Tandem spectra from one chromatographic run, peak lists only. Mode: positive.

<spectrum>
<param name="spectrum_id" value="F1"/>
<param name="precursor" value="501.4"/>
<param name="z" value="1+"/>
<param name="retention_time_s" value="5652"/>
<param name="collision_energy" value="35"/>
<masses>335.3 353.2 371.0 409.5 427.4 483.4</masses>
<heights>4 22 7 54 44 100</heights>
</spectrum>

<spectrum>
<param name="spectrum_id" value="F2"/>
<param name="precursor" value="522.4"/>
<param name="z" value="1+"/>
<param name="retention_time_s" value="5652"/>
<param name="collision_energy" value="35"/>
<masses>184.0 185.0 504.6 505.5</masses>
<heights>36 7 26 100</heights>
</spectrum>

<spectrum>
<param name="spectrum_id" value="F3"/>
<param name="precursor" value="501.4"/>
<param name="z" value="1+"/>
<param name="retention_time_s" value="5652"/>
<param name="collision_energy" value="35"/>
<masses>353.3 354.3 371.1 409.4 410.4 427.4 428.4 483.5 484.4</masses>
<heights>11 19 4 22 57 17 38 38 100</heights>
</spectrum>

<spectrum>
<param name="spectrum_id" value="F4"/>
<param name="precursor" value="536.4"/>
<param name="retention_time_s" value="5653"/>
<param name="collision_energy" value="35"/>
<masses>255.3 287.1 288.2 402.7 441.4 462.2 473.1 480.7 490.4 518.4</masses>
<heights>16 37 55 20 15 15 43 18 28 100</heights>
</spectrum>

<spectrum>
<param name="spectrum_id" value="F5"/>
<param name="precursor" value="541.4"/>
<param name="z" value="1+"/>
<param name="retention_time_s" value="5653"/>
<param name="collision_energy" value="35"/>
<masses>353.1 439.4 452.8 467.4 477.2 481.2 509.4 522.5 523.3 524.4</masses>
<heights>6 9 6 100 6 12 6 19 66 17</heights>
</spectrum>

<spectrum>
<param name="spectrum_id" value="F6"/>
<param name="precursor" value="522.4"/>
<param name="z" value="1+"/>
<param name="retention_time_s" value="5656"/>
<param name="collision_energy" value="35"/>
<masses>184.0 504.4</masses>
<heights>29 100</heights>
</spectrum>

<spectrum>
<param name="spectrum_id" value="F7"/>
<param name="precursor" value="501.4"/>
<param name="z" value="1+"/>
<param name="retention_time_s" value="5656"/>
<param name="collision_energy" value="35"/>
<masses>353.3 354.3 371.0 409.4 410.4 427.4 428.4 483.4 484.4</masses>
<heights>13 20 6 26 51 21 36 40 100</heights>
</spectrum>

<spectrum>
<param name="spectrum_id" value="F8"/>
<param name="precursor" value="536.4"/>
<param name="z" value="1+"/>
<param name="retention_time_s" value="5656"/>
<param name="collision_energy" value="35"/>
<masses>287.3 288.2 380.2 404.6 476.4 490.3 492.2 505.1 518.4 519.5</masses>
<heights>35 38 14 25 41 31 16 13 100 15</heights>
</spectrum>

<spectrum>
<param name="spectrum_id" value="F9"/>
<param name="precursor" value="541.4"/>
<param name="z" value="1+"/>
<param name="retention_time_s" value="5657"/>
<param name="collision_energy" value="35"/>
<masses>223.3 449.4 467.4 468.4 477.4 481.3 495.2 522.5 523.3 524.3</masses>
<heights>5 4 100 5 7 5 6 8 53 5</heights>
</spectrum>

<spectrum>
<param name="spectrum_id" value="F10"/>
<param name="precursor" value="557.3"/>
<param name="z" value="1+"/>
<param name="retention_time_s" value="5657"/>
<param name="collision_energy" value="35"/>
<masses>197.1 295.3 309.3 465.3 487.3 507.4 511.5 539.0 540.3 548.5</masses>
<heights>17 15 16 25 88 31 15 100 73 16</heights>
</spectrum>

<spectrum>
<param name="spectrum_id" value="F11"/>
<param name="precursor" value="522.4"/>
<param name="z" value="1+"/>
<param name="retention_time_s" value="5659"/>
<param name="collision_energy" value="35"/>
<masses>184.1 504.4</masses>
<heights>32 100</heights>
</spectrum>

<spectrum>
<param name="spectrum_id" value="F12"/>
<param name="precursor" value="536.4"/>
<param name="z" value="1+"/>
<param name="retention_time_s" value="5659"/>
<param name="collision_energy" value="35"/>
<masses>263.3 286.9 288.1 302.0 352.3 364.3 408.0 490.6 502.3 518.5</masses>
<heights>27 38 71 60 29 27 38 34 28 100</heights>
</spectrum>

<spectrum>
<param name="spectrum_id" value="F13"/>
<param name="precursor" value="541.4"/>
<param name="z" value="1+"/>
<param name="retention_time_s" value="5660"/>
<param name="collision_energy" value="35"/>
<masses>295.0 327.3 437.5 460.5 467.3 468.4 481.3 484.4 523.3 524.3</masses>
<heights>5 6 5 6 100 8 5 5 58 7</heights>
</spectrum>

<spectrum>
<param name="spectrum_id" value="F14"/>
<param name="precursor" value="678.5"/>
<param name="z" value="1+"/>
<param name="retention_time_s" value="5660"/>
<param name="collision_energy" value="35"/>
<masses>291.2 335.1 537.4 617.3 661.2</masses>
<heights>9 5 5 4 100</heights>
</spectrum>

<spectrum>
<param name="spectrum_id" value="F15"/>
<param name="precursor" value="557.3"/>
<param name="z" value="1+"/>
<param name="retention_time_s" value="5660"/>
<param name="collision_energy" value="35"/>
<masses>372.1 400.0 421.3 483.2 487.3 501.1 511.3 521.1 539.2 540.4</masses>
<heights>13 10 11 23 100 14 17 15 87 17</heights>
</spectrum>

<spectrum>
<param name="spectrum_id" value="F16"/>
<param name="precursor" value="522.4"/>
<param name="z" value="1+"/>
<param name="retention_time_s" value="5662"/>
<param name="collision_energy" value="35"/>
<masses>184.0 504.5</masses>
<heights>32 100</heights>
</spectrum>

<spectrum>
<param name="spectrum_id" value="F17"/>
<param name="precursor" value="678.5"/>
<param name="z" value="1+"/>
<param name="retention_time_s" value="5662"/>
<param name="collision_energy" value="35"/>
<masses>291.2 335.1 537.3 660.6 661.3</masses>
<heights>8 6 4 10 100</heights>
</spectrum>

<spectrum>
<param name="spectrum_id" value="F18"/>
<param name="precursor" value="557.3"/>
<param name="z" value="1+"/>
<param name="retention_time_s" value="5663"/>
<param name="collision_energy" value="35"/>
<masses>195.1 295.2 326.9 331.6 475.2 483.1 487.2 489.5 539.2 540.3</masses>
<heights>26 34 19 20 24 18 57 26 100 18</heights>
</spectrum>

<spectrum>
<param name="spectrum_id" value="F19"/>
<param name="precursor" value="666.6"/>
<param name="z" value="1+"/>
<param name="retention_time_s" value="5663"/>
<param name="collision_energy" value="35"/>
<masses>369.8 399.6 408.4 464.4 487.5 499.2 566.4 630.7 638.4 648.6</masses>
<heights>21 42 44 23 23 20 20 22 25 100</heights>
</spectrum>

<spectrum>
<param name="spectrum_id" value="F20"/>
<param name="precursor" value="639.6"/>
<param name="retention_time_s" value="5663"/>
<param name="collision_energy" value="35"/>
<masses>371.3 387.2 389.3 406.9 493.2 553.2 611.7 620.8 621.5 622.2</masses>
<heights>58 50 100 52 15 19 42 18 95 14</heights>
</spectrum>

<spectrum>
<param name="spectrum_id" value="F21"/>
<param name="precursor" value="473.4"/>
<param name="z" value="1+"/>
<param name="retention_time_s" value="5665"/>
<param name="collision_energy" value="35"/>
<masses>255.2 319.3 379.1 385.4 399.5 409.2 432.3 437.2 442.5 455.3</masses>
<heights>20 35 19 20 16 33 18 22 19 100</heights>
</spectrum>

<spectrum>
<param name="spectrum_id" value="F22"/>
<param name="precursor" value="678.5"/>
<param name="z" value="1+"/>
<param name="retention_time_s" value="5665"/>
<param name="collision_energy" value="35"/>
<masses>291.1 617.3 661.3</masses>
<heights>7 4 100</heights>
</spectrum>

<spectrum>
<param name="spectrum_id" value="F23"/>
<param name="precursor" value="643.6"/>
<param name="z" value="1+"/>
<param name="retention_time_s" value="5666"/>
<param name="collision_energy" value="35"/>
<masses>306.4 335.5 463.7 569.4 577.1 585.6 594.9 597.3 598.4 625.4</masses>
<heights>20 80 15 21 18 19 16 14 12 100</heights>
</spectrum>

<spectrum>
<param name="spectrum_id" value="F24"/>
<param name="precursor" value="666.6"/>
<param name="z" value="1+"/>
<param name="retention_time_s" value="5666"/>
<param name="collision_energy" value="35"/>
<masses>277.1 501.5 575.2 579.8 630.7 632.7 635.4 647.9 648.6 649.4</masses>
<heights>28 30 27 35 35 34 72 36 100 25</heights>
</spectrum>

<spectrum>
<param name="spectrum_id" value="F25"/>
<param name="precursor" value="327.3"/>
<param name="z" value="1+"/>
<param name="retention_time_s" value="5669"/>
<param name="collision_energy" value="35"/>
<masses>129.0 214.1 228.2 250.2 282.3 309.4 310.2</masses>
<heights>4 7 5 8 12 14 100</heights>
</spectrum>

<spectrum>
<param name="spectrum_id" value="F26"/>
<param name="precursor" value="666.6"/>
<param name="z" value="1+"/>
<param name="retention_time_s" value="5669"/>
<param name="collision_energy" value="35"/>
<masses>524.1 529.4 553.3 578.0 610.3 613.0 614.1 621.8 648.6 649.5</masses>
<heights>18 18 12 21 18 17 12 22 100 16</heights>
</spectrum>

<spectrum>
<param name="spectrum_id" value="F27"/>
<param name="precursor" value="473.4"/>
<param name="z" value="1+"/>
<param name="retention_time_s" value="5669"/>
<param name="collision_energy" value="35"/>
<masses>206.1 243.2 267.3 397.6 420.2 430.7 438.5 439.5 455.9 456.5</masses>
<heights>43 35 55 47 39 53 100 50 87 99</heights>
</spectrum>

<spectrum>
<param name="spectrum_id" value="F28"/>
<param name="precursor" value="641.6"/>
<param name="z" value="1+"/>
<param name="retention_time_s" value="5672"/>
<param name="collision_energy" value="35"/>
<masses>335.4 336.3 374.0 481.0 555.6 583.5 597.3 607.3 625.5 626.3</masses>
<heights>67 13 11 16 22 13 12 21 100 26</heights>
</spectrum>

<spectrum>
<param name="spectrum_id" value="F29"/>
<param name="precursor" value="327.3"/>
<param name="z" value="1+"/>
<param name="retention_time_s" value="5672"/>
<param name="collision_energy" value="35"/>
<masses>250.2 282.4 292.3 309.5 310.2</masses>
<heights>6 7 5 11 100</heights>
</spectrum>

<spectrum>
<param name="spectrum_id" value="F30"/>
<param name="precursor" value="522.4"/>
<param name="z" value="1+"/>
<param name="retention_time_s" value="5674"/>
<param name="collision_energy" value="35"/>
<masses>184.0 185.0 504.6 505.5</masses>
<heights>31 6 24 100</heights>
</spectrum>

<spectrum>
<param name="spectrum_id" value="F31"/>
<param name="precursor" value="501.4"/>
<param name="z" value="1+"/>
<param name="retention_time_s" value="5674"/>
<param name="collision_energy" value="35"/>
<masses>335.3 353.2 371.0 409.3 427.4 483.4</masses>
<heights>7 25 6 60 51 100</heights>
</spectrum>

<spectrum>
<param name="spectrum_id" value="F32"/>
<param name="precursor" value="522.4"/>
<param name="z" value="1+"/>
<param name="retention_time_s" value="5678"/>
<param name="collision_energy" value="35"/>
<masses>184.0 185.1 504.5 505.4</masses>
<heights>32 8 19 100</heights>
</spectrum>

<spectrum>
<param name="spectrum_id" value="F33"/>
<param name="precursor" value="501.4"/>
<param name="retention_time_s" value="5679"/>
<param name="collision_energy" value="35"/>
<masses>353.2 370.8 409.4 427.4 483.4</masses>
<heights>22 6 54 36 100</heights>
</spectrum>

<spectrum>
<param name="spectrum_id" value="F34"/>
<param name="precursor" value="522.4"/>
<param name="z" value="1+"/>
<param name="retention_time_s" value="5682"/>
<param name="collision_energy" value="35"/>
<masses>184.0 504.4</masses>
<heights>29 100</heights>
</spectrum>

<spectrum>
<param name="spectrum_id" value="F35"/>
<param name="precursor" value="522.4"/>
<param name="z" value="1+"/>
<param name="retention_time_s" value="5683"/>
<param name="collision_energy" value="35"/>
<masses>184.0 185.1 504.6 505.5</masses>
<heights>38 7 32 100</heights>
</spectrum>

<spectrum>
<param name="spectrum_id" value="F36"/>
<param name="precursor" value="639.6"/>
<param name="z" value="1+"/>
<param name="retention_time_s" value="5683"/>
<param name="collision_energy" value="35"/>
<masses>387.0 389.3 406.9 513.5 553.4 554.4 578.9 611.5 621.5 639.6</masses>
<heights>28 100 42 47 89 19 22 20 71 26</heights>
</spectrum>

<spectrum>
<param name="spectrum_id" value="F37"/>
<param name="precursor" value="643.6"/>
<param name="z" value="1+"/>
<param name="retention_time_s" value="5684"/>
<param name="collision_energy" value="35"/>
<masses>192.5 335.5 336.4 436.8 555.5 568.9 583.6 612.6 625.3 626.4</masses>
<heights>15 100 31 14 14 29 17 15 55 34</heights>
</spectrum>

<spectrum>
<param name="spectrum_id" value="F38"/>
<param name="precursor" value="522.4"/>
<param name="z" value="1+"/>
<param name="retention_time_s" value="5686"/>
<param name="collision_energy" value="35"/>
<masses>184.1 504.4</masses>
<heights>33 100</heights>
</spectrum>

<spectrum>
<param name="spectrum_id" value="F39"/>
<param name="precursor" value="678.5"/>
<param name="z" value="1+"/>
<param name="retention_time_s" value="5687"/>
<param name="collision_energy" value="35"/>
<masses>291.2 335.2 617.3 661.2</masses>
<heights>6 8 4 100</heights>
</spectrum>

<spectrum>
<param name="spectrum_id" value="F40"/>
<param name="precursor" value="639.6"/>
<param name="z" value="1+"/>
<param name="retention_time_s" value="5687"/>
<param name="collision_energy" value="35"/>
<masses>369.3 371.2 387.1 389.2 406.8 553.3 554.3 578.7 611.5 621.5</masses>
<heights>21 25 29 95 49 82 26 30 31 100</heights>
</spectrum>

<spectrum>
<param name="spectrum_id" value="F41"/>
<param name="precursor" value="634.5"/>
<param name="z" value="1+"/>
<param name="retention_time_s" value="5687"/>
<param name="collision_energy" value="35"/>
<masses>292.3 617.3 618.3</masses>
<heights>4 29 100</heights>
</spectrum>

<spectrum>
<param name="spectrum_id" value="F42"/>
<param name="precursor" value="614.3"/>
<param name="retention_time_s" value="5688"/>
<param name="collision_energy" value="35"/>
<masses>307.4 529.4 550.3 565.9 567.5 568.4 572.4 573.2 596.0 597.6</masses>
<heights>32 48 100 24 59 41 79 25 42 23</heights>
</spectrum>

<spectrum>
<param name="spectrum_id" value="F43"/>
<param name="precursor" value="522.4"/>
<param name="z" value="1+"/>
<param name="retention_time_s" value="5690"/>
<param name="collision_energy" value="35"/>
<masses>184.0 504.4</masses>
<heights>34 100</heights>
</spectrum>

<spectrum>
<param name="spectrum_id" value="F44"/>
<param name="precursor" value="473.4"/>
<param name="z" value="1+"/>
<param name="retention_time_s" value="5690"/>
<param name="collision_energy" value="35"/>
<masses>351.4 415.6 425.3 430.0 438.4 440.0 442.9 456.2 457.0 457.6</masses>
<heights>21 16 24 34 56 22 26 100 50 31</heights>
</spectrum>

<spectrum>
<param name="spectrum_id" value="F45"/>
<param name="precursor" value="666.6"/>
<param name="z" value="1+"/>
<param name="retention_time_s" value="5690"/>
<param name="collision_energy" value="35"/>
<masses>307.3 360.2 385.0 554.3 608.7 617.7 639.2 648.0 648.7 649.4</masses>
<heights>27 33 27 23 23 22 29 54 100 70</heights>
</spectrum>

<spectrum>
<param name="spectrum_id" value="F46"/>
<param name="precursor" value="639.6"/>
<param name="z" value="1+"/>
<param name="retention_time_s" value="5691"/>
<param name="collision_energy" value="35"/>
<masses>371.3 375.4 387.2 389.4 407.0 513.4 553.3 578.9 611.5 621.5</masses>
<heights>30 25 30 98 53 27 100 26 36 97</heights>
</spectrum>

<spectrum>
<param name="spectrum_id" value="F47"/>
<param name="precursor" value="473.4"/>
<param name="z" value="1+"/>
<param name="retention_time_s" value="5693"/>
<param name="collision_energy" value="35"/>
<masses>209.2 256.0 357.2 381.3 409.5 427.5 441.2 455.3 456.2 473.1</masses>
<heights>17 18 25 18 16 37 21 100 16 23</heights>
</spectrum>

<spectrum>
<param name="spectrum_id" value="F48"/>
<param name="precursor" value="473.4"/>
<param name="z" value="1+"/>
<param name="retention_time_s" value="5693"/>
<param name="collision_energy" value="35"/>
<masses>211.2 314.4 318.4 385.5 410.4 429.8 438.8 443.0 456.2 457.3</masses>
<heights>18 19 17 17 22 30 80 38 100 21</heights>
</spectrum>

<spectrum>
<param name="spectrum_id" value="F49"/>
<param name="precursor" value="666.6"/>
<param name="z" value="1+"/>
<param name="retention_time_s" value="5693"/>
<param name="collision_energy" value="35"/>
<masses>475.2 567.2 578.5 592.3 606.6 630.9 635.4 648.2 649.1 650.5</masses>
<heights>30 28 29 62 27 29 27 57 100 30</heights>
</spectrum>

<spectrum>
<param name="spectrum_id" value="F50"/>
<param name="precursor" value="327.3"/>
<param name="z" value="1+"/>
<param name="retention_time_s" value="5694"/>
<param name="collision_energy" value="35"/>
<masses>128.9 214.1 250.3 282.2 292.3 309.6 310.2</masses>
<heights>4 6 7 8 4 9 100</heights>
</spectrum>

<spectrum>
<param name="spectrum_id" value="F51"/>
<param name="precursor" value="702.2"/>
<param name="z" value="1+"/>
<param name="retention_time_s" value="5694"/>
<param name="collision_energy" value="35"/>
<masses>341.1 371.1 391.2 429.1 445.0 473.3 615.5 666.6 683.6 684.3</masses>
<heights>30 70 31 100 34 23 28 81 43 46</heights>
</spectrum>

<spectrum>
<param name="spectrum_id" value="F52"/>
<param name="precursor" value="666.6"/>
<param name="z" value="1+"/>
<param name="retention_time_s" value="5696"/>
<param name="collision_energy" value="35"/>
<masses>302.1 305.4 576.2 599.4 606.2 623.4 631.3 633.4 648.8 666.7</masses>
<heights>13 16 9 13 9 12 13 9 100 10</heights>
</spectrum>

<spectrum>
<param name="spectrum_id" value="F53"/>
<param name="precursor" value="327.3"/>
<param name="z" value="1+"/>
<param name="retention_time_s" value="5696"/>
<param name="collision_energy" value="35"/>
<masses>214.1 228.1 250.3 282.2 292.4 310.2</masses>
<heights>6 4 8 7 5 100</heights>
</spectrum>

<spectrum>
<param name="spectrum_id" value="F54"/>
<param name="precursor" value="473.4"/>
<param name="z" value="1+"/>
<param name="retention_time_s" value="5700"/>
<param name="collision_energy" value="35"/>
<masses>282.9 325.2 343.3 357.0 399.4 409.3 424.2 437.3 441.4 455.4</masses>
<heights>24 36 28 22 38 46 35 45 28 100</heights>
</spectrum>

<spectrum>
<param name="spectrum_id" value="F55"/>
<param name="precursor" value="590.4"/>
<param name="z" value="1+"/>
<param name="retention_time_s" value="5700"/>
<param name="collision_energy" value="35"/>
<masses>291.2 447.3 572.8 573.4</masses>
<heights>5 7 17 100</heights>
</spectrum>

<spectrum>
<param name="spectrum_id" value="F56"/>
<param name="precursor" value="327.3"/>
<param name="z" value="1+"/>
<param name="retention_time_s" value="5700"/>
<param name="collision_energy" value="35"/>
<masses>214.1 228.1 250.3 282.3 292.2 309.5 310.2</masses>
<heights>7 6 9 10 7 13 100</heights>
</spectrum>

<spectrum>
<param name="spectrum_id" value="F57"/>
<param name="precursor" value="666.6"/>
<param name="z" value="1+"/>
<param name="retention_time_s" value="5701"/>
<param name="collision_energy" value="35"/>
<masses>395.2 415.3 429.3 509.3 575.4 587.1 605.2 621.5 631.7 649.4</masses>
<heights>16 14 27 11 12 12 23 19 13 100</heights>
</spectrum>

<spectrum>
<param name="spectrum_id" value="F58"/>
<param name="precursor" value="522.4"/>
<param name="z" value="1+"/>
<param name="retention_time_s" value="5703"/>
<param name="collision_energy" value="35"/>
<masses>184.0 185.1 504.6 505.4</masses>
<heights>38 5 15 100</heights>
</spectrum>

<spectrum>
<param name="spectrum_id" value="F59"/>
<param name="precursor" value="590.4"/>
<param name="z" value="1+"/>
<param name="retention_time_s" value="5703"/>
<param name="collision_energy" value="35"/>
<masses>291.3 573.2</masses>
<heights>6 100</heights>
</spectrum>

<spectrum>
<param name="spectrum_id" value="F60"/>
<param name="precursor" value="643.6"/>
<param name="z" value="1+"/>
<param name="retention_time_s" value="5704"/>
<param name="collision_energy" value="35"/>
<masses>335.5 336.5 425.5 497.6 573.2 583.4 607.5 625.3 626.4 643.6</masses>
<heights>100 26 17 18 23 16 22 67 16 19</heights>
</spectrum>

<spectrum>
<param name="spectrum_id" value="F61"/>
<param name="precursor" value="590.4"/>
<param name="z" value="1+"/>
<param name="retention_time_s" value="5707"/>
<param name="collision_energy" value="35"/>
<masses>291.2 447.2 485.3 573.2</masses>
<heights>8 6 4 100</heights>
</spectrum>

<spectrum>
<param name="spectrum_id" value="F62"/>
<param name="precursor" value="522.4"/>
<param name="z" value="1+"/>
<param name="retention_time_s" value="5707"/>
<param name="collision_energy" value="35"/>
<masses>184.0 504.5 505.5</masses>
<heights>38 21 100</heights>
</spectrum>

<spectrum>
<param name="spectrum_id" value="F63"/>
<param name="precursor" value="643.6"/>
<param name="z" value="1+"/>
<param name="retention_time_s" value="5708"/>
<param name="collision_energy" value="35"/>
<masses>271.0 335.5 336.6 365.3 397.1 569.2 572.4 607.3 625.4 626.4</masses>
<heights>11 100 34 22 13 14 31 11 68 18</heights>
</spectrum>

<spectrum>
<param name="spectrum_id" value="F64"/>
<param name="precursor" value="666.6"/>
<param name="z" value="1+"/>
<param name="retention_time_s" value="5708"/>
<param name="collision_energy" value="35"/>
<masses>271.1 277.2 401.3 429.3 531.4 535.4 621.9 632.2 633.6 649.5</masses>
<heights>33 24 28 20 21 23 29 29 21 100</heights>
</spectrum>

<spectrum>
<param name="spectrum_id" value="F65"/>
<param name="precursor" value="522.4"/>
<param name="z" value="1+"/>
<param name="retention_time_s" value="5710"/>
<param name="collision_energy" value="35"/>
<masses>184.0 504.4</masses>
<heights>31 100</heights>
</spectrum>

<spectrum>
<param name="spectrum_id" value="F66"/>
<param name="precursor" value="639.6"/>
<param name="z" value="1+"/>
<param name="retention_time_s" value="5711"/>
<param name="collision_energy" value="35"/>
<masses>375.4 387.3 389.4 406.8 513.5 553.4 554.2 579.3 611.5 621.4</masses>
<heights>13 35 72 55 21 50 12 22 27 100</heights>
</spectrum>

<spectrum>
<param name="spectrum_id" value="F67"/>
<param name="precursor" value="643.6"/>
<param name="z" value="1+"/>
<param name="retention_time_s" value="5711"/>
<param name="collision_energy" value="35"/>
<masses>279.4 335.4 336.5 453.4 572.5 585.6 598.6 602.7 625.4 643.8</masses>
<heights>14 100 19 14 10 12 10 12 29 26</heights>
</spectrum>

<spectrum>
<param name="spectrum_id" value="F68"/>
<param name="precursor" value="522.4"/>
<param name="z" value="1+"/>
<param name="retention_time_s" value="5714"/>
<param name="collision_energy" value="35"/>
<masses>184.1 504.4</masses>
<heights>29 100</heights>
</spectrum>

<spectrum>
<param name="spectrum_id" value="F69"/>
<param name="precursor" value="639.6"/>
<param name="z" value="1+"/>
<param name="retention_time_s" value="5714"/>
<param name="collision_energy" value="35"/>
<masses>371.4 375.3 387.2 389.2 406.9 513.2 553.4 554.5 611.6 621.4</masses>
<heights>30 31 55 100 62 20 56 20 29 98</heights>
</spectrum>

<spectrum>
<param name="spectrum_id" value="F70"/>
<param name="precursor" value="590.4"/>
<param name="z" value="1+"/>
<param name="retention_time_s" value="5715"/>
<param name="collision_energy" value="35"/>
<masses>292.4 555.2 556.0 573.6 574.3</masses>
<heights>6 4 5 44 100</heights>
</spectrum>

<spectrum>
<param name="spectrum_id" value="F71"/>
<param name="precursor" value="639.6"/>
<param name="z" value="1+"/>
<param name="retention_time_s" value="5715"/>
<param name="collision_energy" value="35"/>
<masses>371.4 387.2 388.4 389.3 390.3 580.4 581.4 611.7 622.3 623.3</masses>
<heights>49 29 42 52 76 24 20 42 100 32</heights>
</spectrum>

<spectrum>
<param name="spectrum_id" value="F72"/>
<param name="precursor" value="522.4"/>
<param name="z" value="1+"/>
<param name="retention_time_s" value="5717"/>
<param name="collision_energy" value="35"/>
<masses>184.1 504.4</masses>
<heights>37 100</heights>
</spectrum>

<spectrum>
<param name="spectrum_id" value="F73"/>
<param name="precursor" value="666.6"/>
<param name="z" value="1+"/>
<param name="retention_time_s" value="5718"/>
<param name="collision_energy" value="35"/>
<masses>311.5 518.8 525.3 567.7 605.8 617.6 630.3 631.3 648.5 649.7</masses>
<heights>61 26 23 25 30 99 31 24 100 47</heights>
</spectrum>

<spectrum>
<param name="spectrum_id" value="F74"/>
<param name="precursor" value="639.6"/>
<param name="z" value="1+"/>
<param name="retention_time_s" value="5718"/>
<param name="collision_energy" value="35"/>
<masses>369.2 371.1 387.1 389.3 391.0 406.9 553.4 554.4 621.5 622.3</masses>
<heights>28 19 24 98 14 57 39 18 100 18</heights>
</spectrum>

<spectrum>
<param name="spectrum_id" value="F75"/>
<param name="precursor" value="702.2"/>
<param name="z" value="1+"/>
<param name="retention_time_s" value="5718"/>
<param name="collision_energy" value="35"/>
<masses>341.1 371.0 429.4 445.2 657.4 666.1 667.0 683.6 684.4 701.9</masses>
<heights>43 41 51 100 42 77 52 65 48 100</heights>
</spectrum>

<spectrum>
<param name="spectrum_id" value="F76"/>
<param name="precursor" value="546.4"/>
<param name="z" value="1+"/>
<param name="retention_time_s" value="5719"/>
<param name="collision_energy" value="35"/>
<masses>335.2 529.3</masses>
<heights>4 100</heights>
</spectrum>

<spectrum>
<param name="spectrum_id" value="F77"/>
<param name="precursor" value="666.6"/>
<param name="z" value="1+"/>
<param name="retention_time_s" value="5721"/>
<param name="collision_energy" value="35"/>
<masses>311.2 397.2 549.9 581.3 603.5 617.6 625.7 630.6 648.5 649.7</masses>
<heights>36 23 25 21 23 37 24 27 100 33</heights>
</spectrum>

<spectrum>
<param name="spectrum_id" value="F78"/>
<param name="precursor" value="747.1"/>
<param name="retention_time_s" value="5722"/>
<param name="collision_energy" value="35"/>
<masses>262.4 455.2 468.3 526.7 645.7 673.1 686.6 710.5 728.7 729.5</masses>
<heights>56 51 91 55 62 54 55 84 100 73</heights>
</spectrum>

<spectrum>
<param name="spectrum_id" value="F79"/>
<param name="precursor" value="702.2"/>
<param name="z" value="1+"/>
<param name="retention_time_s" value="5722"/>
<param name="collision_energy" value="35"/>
<masses>355.4 370.9 428.9 447.4 611.1 665.9 666.6 683.3 684.1 685.0</masses>
<heights>30 24 52 23 21 28 69 100 65 66</heights>
</spectrum>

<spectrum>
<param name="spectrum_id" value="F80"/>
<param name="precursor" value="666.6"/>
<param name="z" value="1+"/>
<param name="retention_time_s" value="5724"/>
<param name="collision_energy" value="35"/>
<masses>288.1 311.6 321.4 400.4 444.0 525.4 630.3 648.3 649.6 651.3</masses>
<heights>16 21 16 15 17 27 47 100 20 18</heights>
</spectrum>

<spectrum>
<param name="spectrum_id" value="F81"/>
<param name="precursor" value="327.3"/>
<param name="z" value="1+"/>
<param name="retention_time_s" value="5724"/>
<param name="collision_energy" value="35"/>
<masses>214.1 250.3 282.3 292.3 310.2</masses>
<heights>5 8 9 6 100</heights>
</spectrum>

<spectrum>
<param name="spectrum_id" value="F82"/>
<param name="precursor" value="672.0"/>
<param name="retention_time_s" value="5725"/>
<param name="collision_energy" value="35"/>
<masses>236.2 265.1 502.4 506.8 548.5 585.1 611.5 653.4 654.0 654.9</masses>
<heights>12 12 12 14 21 16 15 100 15 47</heights>
</spectrum>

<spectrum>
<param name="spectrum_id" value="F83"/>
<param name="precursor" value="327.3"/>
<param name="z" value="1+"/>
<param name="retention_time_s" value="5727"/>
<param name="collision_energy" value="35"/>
<masses>214.1 250.1 282.2 292.2 309.5 310.2</masses>
<heights>4 7 10 5 10 100</heights>
</spectrum>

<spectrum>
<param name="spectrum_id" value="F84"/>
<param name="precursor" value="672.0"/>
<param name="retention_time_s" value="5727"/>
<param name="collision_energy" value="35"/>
<masses>265.3 397.0 409.8 419.2 457.3 499.4 625.3 636.2 653.5 655.2</masses>
<heights>14 9 7 8 7 7 9 8 100 14</heights>
</spectrum>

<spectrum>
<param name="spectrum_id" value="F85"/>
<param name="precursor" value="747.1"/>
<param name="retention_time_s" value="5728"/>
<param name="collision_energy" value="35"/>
<masses>261.2 324.3 449.4 494.5 502.5 559.2 692.8 700.1 728.4 729.3</masses>
<heights>27 37 28 34 38 29 32 52 100 70</heights>
</spectrum>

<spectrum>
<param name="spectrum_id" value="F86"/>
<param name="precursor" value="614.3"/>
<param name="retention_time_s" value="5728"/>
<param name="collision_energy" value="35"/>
<masses>306.8 352.5 509.3 512.3 547.5 572.2 573.4 595.6 596.5 597.3</masses>
<heights>24 16 23 17 26 100 21 26 33 73</heights>
</spectrum>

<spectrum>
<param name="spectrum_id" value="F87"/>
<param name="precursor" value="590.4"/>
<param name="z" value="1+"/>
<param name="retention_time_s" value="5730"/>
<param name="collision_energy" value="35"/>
<masses>291.2 447.2 573.2</masses>
<heights>7 5 100</heights>
</spectrum>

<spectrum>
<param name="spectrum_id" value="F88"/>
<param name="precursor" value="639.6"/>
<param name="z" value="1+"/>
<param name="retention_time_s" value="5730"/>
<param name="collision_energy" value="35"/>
<masses>387.2 388.2 389.4 390.3 406.9 408.0 554.3 611.7 612.5 622.5</masses>
<heights>32 50 68 34 41 34 33 26 25 100</heights>
</spectrum>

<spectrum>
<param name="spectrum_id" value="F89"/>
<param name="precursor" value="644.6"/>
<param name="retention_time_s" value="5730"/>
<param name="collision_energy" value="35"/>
<masses>335.5 336.5 346.3 563.8 577.3 583.6 584.9 609.4 626.4 627.3</masses>
<heights>46 64 21 22 32 27 20 22 100 80</heights>
</spectrum>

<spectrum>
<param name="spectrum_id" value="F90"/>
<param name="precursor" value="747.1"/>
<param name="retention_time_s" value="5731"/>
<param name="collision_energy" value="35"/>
<masses>433.6 519.3 547.3 635.8 689.1 697.8 703.5 715.5 728.2 729.2</masses>
<heights>20 16 21 13 38 28 15 20 98 100</heights>
</spectrum>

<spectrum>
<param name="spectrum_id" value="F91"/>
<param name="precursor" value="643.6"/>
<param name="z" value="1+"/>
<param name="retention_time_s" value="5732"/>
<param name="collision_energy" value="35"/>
<masses>335.4 336.4 398.9 573.3 584.9 598.2 607.3 625.2 626.4 643.8</masses>
<heights>90 31 19 15 13 18 20 100 14 22</heights>
</spectrum>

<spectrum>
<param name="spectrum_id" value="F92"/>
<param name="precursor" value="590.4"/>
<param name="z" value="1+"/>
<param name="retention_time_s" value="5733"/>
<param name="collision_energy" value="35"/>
<masses>291.3 573.3</masses>
<heights>6 100</heights>
</spectrum>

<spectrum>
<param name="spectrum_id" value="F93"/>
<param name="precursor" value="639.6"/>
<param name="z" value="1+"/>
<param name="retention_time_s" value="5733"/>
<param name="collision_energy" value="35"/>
<masses>369.4 371.4 387.1 388.2 389.2 390.3 612.9 621.4 622.5 623.5</masses>
<heights>35 26 42 31 90 73 31 56 100 45</heights>
</spectrum>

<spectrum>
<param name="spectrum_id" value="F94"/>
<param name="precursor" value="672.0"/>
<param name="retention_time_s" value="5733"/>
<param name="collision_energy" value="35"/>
<masses>351.5 419.2 485.3 586.8 597.5 611.3 613.4 626.7 653.5 654.9</masses>
<heights>14 14 10 10 13 25 11 14 100 28</heights>
</spectrum>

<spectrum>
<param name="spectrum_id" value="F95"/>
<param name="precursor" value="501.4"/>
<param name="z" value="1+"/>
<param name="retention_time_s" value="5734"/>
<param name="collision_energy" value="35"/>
<masses>221.1 335.4 353.3 370.8 409.4 427.5 483.5</masses>
<heights>4 7 38 8 99 58 100</heights>
</spectrum>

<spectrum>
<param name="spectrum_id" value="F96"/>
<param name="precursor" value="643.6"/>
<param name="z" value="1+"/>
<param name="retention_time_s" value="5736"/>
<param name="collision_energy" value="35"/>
<masses>335.3 336.4 361.4 389.4 511.0 513.4 569.4 607.2 625.2 643.3</masses>
<heights>100 23 14 14 17 14 12 24 77 15</heights>
</spectrum>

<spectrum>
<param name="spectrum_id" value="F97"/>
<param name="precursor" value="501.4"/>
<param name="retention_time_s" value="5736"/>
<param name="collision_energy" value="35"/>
<masses>317.4 335.4 353.3 371.0 409.4 427.3 483.4</masses>
<heights>5 6 49 11 100 63 90</heights>
</spectrum>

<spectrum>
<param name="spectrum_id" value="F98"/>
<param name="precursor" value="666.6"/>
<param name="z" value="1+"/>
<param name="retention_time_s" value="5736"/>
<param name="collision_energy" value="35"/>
<masses>317.2 449.4 549.5 579.2 607.3 617.2 618.6 631.4 635.8 649.4</masses>
<heights>12 10 12 13 23 17 10 15 13 100</heights>
</spectrum>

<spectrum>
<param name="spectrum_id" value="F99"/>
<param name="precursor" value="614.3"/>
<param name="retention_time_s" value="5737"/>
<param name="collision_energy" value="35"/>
<masses>307.3 519.4 567.8 572.3 573.2 576.4 578.2 595.6 596.4 597.3</masses>
<heights>44 24 38 71 37 25 44 41 100 88</heights>
</spectrum>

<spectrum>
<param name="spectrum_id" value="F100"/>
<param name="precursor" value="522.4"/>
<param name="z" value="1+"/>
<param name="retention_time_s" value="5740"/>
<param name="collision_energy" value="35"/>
<masses>184.1 504.4</masses>
<heights>32 100</heights>
</spectrum>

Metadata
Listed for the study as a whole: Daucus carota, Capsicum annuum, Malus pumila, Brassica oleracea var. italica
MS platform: LTQ-FT (Thermo Fisher Scientific)
This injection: tissue: fruit; organism: Fragaria x ananassa; isolate: KDRI2022_SE62_KP015
Study: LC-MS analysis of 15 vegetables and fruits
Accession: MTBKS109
